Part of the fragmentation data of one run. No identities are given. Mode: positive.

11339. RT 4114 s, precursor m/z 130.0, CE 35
83.8 = 202 | 101.9 = 7 | 110.0 = 8 | 111.9 = 7 | 129.8 = 999

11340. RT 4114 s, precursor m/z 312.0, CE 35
113.9 = 19 | 203.9 = 61 | 205.9 = 24 | 207.8 = 20 | 208.9 = 15 | 210.0 = 17 | 211.1 = 20 | 234.2 = 13 | 245.9 = 179 | 247.0 = 39 | 248.0 = 124 | 248.9 = 15 | 252.1 = 19 | 253.0 = 23 | 253.9 = 29 | 267.0 = 19 | 269.8 = 293 | 270.9 = 14 | 276.4 = 29 | 282.1 = 29 | 283.9 = 672 | 294.0 = 153 | 295.1 = 49 | 311.9 = 999

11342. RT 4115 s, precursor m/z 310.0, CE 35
202.0 = 25 | 203.8 = 60 | 208.0 = 14 | 209.0 = 16 | 243.9 = 114 | 245.4 = 74 | 246.0 = 168 | 246.9 = 32 | 267.9 = 282 | 281.9 = 681 | 292.0 = 34 | 293.2 = 17 | 309.9 = 999

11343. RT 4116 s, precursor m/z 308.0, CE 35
174.8 = 15 | 201.9 = 75 | 207.9 = 28 | 208.9 = 27 | 243.9 = 331 | 244.9 = 50 | 265.9 = 297 | 279.9 = 588 | 281.0 = 15 | 290.1 = 53 | 307.9 = 999

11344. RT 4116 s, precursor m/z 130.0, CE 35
83.8 = 201 | 101.9 = 7 | 111.9 = 8 | 129.8 = 999

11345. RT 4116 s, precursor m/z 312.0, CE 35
114.0 = 29 | 176.9 = 18 | 203.7 = 66 | 205.9 = 25 | 208.0 = 17 | 209.9 = 17 | 211.0 = 29 | 241.8 = 16 | 246.0 = 238 | 246.8 = 29 | 247.9 = 119 | 249.0 = 22 | 253.2 = 14 | 254.1 = 24 | 267.1 = 17 | 269.8 = 267 | 270.9 = 39 | 276.1 = 18 | 282.6 = 14 | 284.0 = 644 | 285.0 = 18 | 294.0 = 143 | 294.9 = 28 | 312.0 = 999

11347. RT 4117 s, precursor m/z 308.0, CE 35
174.9 = 19 | 201.9 = 86 | 208.0 = 43 | 208.9 = 23 | 244.0 = 338 | 244.9 = 48 | 265.8 = 313 | 279.9 = 637 | 280.9 = 20 | 289.5 = 13 | 290.1 = 29 | 308.0 = 999

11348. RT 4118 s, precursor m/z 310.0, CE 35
113.8 = 15 | 202.0 = 28 | 203.8 = 68 | 208.9 = 19 | 211.0 = 13 | 243.9 = 113 | 244.9 = 15 | 245.9 = 221 | 247.1 = 24 | 267.8 = 293 | 281.9 = 663 | 282.9 = 17 | 292.0 = 39 | 309.9 = 999

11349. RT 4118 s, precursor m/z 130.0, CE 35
83.8 = 212 | 102.0 = 7 | 110.0 = 6 | 111.9 = 8 | 121.4 = 11 | 129.8 = 999

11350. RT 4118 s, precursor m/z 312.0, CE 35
114.0 = 18 | 149.8 = 20 | 203.9 = 62 | 205.7 = 22 | 208.9 = 22 | 210.1 = 23 | 211.0 = 21 | 245.9 = 177 | 247.0 = 35 | 247.9 = 133 | 252.1 = 25 | 253.0 = 17 | 267.2 = 18 | 269.9 = 340 | 271.0 = 23 | 275.9 = 17 | 283.9 = 756 | 294.1 = 134 | 295.0 = 39 | 311.9 = 999

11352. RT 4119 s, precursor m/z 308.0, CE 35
174.9 = 20 | 201.9 = 88 | 207.8 = 18 | 209.0 = 38 | 243.9 = 362 | 245.1 = 54 | 265.8 = 280 | 279.9 = 665 | 290.0 = 56 | 307.9 = 999

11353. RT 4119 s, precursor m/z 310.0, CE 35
201.9 = 35 | 204.0 = 68 | 208.1 = 18 | 209.1 = 21 | 209.9 = 15 | 244.0 = 109 | 245.3 = 27 | 246.0 = 201 | 246.9 = 46 | 267.9 = 333 | 282.0 = 655 | 292.0 = 45 | 309.9 = 999

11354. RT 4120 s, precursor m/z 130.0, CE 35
83.9 = 216 | 101.9 = 7 | 109.8 = 11 | 112.0 = 8 | 129.8 = 999

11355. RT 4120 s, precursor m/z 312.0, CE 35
114.0 = 26 | 178.8 = 16 | 203.9 = 50 | 205.9 = 28 | 207.9 = 20 | 210.0 = 17 | 246.0 = 208 | 246.9 = 47 | 248.0 = 118 | 251.9 = 22 | 254.2 = 14 | 269.8 = 287 | 270.9 = 20 | 275.9 = 16 | 281.1 = 24 | 283.9 = 698 | 285.0 = 15 | 294.0 = 88 | 295.0 = 18 | 302.5 = 14 | 311.9 = 999

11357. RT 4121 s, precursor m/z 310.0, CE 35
176.8 = 16 | 201.8 = 24 | 204.0 = 56 | 208.0 = 23 | 208.9 = 17 | 243.9 = 113 | 244.9 = 16 | 245.9 = 213 | 246.8 = 26 | 267.8 = 250 | 281.9 = 643 | 292.1 = 34 | 309.9 = 999

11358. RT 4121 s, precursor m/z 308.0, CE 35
174.8 = 26 | 201.9 = 86 | 208.1 = 31 | 208.9 = 28 | 243.9 = 377 | 244.9 = 53 | 265.9 = 332 | 279.9 = 649 | 280.9 = 18 | 290.1 = 64 | 291.2 = 13 | 307.9 = 999

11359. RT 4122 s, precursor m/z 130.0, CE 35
83.8 = 197 | 101.9 = 5 | 109.8 = 12 | 111.9 = 8 | 121.3 = 13 | 129.8 = 999

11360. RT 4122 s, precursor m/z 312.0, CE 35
114.0 = 35 | 156.0 = 24 | 176.9 = 17 | 203.9 = 37 | 205.9 = 26 | 210.0 = 35 | 245.9 = 316 | 246.9 = 30 | 247.9 = 101 | 249.0 = 19 | 252.1 = 21 | 266.1 = 35 | 269.8 = 349 | 271.0 = 24 | 276.1 = 20 | 283.8 = 772 | 284.9 = 33 | 293.4 = 36 | 294.1 = 129 | 294.9 = 44 | 303.7 = 24 | 311.9 = 999

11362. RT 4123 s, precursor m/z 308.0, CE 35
175.0 = 17 | 180.0 = 16 | 201.8 = 103 | 208.0 = 36 | 209.1 = 43 | 223.0 = 16 | 243.9 = 400 | 245.1 = 48 | 265.8 = 345 | 279.9 = 742 | 281.0 = 16 | 290.0 = 46 | 307.9 = 999

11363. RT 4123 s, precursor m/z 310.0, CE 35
202.0 = 38 | 203.9 = 71 | 208.0 = 22 | 209.0 = 25 | 243.9 = 122 | 245.1 = 18 | 245.9 = 234 | 246.9 = 39 | 267.9 = 311 | 281.9 = 675 | 292.0 = 27 | 293.3 = 14 | 309.9 = 999

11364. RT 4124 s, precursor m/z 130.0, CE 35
83.8 = 205 | 111.9 = 10 | 129.8 = 999

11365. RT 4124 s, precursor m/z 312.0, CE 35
113.9 = 28 | 177.0 = 16 | 203.8 = 67 | 205.9 = 24 | 209.9 = 20 | 246.0 = 254 | 247.1 = 33 | 247.9 = 133 | 251.9 = 30 | 253.2 = 16 | 266.0 = 28 | 267.1 = 22 | 269.9 = 297 | 270.9 = 21 | 276.2 = 26 | 283.9 = 722 | 293.9 = 113 | 295.0 = 35 | 311.9 = 999

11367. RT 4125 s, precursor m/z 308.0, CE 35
174.9 = 21 | 201.9 = 80 | 207.9 = 35 | 209.0 = 29 | 243.9 = 349 | 245.0 = 39 | 265.9 = 294 | 279.9 = 612 | 290.0 = 44 | 290.9 = 16 | 307.9 = 999

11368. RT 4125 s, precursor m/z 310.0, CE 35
201.9 = 31 | 203.8 = 57 | 209.0 = 19 | 243.9 = 119 | 245.2 = 25 | 246.0 = 243 | 247.0 = 18 | 267.9 = 301 | 281.8 = 651 | 292.1 = 35 | 293.1 = 21 | 309.9 = 999

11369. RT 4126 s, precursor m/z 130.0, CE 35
83.8 = 197 | 101.9 = 6 | 129.8 = 999

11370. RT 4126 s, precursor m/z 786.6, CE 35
275.1 = 136 | 289.1 = 63 | 295.0 = 62 | 322.9 = 135 | 334.2 = 56 | 381.2 = 120 | 407.8 = 73 | 437.3 = 281 | 448.0 = 118 | 466.0 = 81 | 468.4 = 69 | 478.1 = 75 | 500.0 = 129 | 502.1 = 295 | 505.2 = 111 | 506.3 = 85 | 519.6 = 78 | 524.3 = 633 | 578.4 = 76 | 610.1 = 57 | 666.7 = 65 | 670.5 = 90 | 680.4 = 275 | 693.5 = 59 | 723.3 = 199 | 726.3 = 78 | 728.1 = 365 | 730.2 = 294 | 732.2 = 92 | 736.6 = 999 | 738.5 = 283 | 742.0 = 59 | 748.4 = 90 | 768.0 = 440 | 769.5 = 93 | 777.5 = 460

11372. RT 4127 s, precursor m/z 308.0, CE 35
202.0 = 88 | 208.0 = 31 | 209.0 = 29 | 243.9 = 356 | 245.0 = 55 | 265.9 = 287 | 279.9 = 702 | 281.0 = 20 | 290.0 = 45 | 307.9 = 999

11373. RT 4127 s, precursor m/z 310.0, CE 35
201.8 = 23 | 203.8 = 75 | 207.9 = 22 | 209.1 = 16 | 210.0 = 14 | 243.9 = 112 | 245.1 = 26 | 245.9 = 236 | 247.0 = 27 | 267.9 = 289 | 281.9 = 706 | 292.0 = 40 | 293.2 = 18 | 309.9 = 999

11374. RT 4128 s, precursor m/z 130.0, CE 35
83.9 = 204 | 109.7 = 14 | 112.0 = 7 | 121.3 = 11 | 129.8 = 999

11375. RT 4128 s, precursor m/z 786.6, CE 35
283.1 = 298 | 310.2 = 218 | 324.6 = 67 | 360.1 = 53 | 374.6 = 284 | 385.6 = 84 | 391.3 = 84 | 403.2 = 317 | 410.2 = 87 | 430.2 = 125 | 502.3 = 468 | 506.5 = 782 | 508.2 = 198 | 517.2 = 80 | 520.3 = 132 | 524.3 = 795 | 554.2 = 567 | 568.3 = 85 | 585.9 = 150 | 603.5 = 172 | 612.1 = 105 | 677.2 = 67 | 680.0 = 245 | 682.5 = 79 | 696.1 = 111 | 707.4 = 201 | 723.1 = 91 | 726.5 = 105 | 728.2 = 300 | 731.5 = 117 | 736.6 = 999 | 739.1 = 134 | 740.3 = 163 | 747.9 = 77 | 768.3 = 108 | 778.3 = 376

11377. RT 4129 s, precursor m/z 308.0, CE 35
174.9 = 15 | 201.8 = 99 | 207.9 = 18 | 208.9 = 26 | 243.9 = 340 | 245.0 = 49 | 265.8 = 303 | 279.9 = 621 | 281.0 = 19 | 290.1 = 43 | 307.9 = 999

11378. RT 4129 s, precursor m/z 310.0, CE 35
202.0 = 36 | 203.9 = 60 | 207.9 = 21 | 209.1 = 23 | 210.9 = 13 | 243.9 = 124 | 244.9 = 19 | 245.9 = 250 | 246.9 = 35 | 267.8 = 320 | 282.0 = 618 | 292.1 = 40 | 293.0 = 18 | 309.9 = 999

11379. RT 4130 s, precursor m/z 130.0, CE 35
83.8 = 196 | 102.0 = 7 | 111.9 = 7 | 129.8 = 999

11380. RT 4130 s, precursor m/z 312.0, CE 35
113.8 = 21 | 151.1 = 16 | 155.8 = 20 | 166.2 = 14 | 177.9 = 15 | 178.8 = 24 | 203.9 = 74 | 205.9 = 36 | 211.0 = 33 | 234.9 = 16 | 245.9 = 228 | 247.2 = 34 | 248.0 = 131 | 252.1 = 16 | 254.0 = 19 | 266.0 = 27 | 269.8 = 283 | 270.7 = 23 | 276.1 = 27 | 283.9 = 667 | 285.0 = 23 | 293.9 = 157 | 295.1 = 57 | 311.9 = 999

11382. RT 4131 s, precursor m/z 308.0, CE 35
174.7 = 15 | 180.0 = 16 | 201.9 = 106 | 208.0 = 26 | 208.9 = 29 | 244.0 = 380 | 245.0 = 49 | 265.9 = 314 | 279.9 = 691 | 290.0 = 56 | 307.9 = 999

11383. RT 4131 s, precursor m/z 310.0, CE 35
201.9 = 34 | 203.9 = 75 | 208.1 = 21 | 209.0 = 29 | 210.1 = 14 | 243.9 = 118 | 245.8 = 250 | 247.0 = 33 | 267.8 = 309 | 281.9 = 663 | 292.1 = 36 | 293.2 = 17 | 309.9 = 999

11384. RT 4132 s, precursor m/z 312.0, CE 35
113.8 = 36 | 176.8 = 24 | 178.9 = 21 | 203.9 = 68 | 205.1 = 22 | 205.9 = 33 | 210.2 = 32 | 211.2 = 21 | 245.9 = 353 | 247.0 = 24 | 247.8 = 170 | 249.0 = 15 | 252.0 = 40 | 253.9 = 15 | 266.1 = 20 | 267.0 = 16 | 269.8 = 378 | 271.0 = 27 | 283.9 = 725 | 294.0 = 112 | 295.0 = 44 | 311.9 = 999

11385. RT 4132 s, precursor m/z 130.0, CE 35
83.8 = 204 | 109.9 = 7 | 111.9 = 8 | 129.8 = 999

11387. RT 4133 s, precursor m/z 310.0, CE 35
202.0 = 26 | 203.8 = 59 | 208.0 = 21 | 244.0 = 115 | 245.9 = 245 | 247.0 = 27 | 267.8 = 308 | 281.9 = 615 | 292.2 = 35 | 309.9 = 999

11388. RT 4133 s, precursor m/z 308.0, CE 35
174.9 = 17 | 201.8 = 79 | 207.9 = 26 | 208.9 = 26 | 244.0 = 362 | 245.0 = 61 | 265.8 = 281 | 279.9 = 685 | 281.0 = 19 | 290.1 = 48 | 307.9 = 999

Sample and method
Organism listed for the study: Solanum lycopersicum
Acquired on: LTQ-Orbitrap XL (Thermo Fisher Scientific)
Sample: dev stage: stage 2 fruit; isolate: KTP001; organism: Solanum lycopersicum; tissue: fruit
Project: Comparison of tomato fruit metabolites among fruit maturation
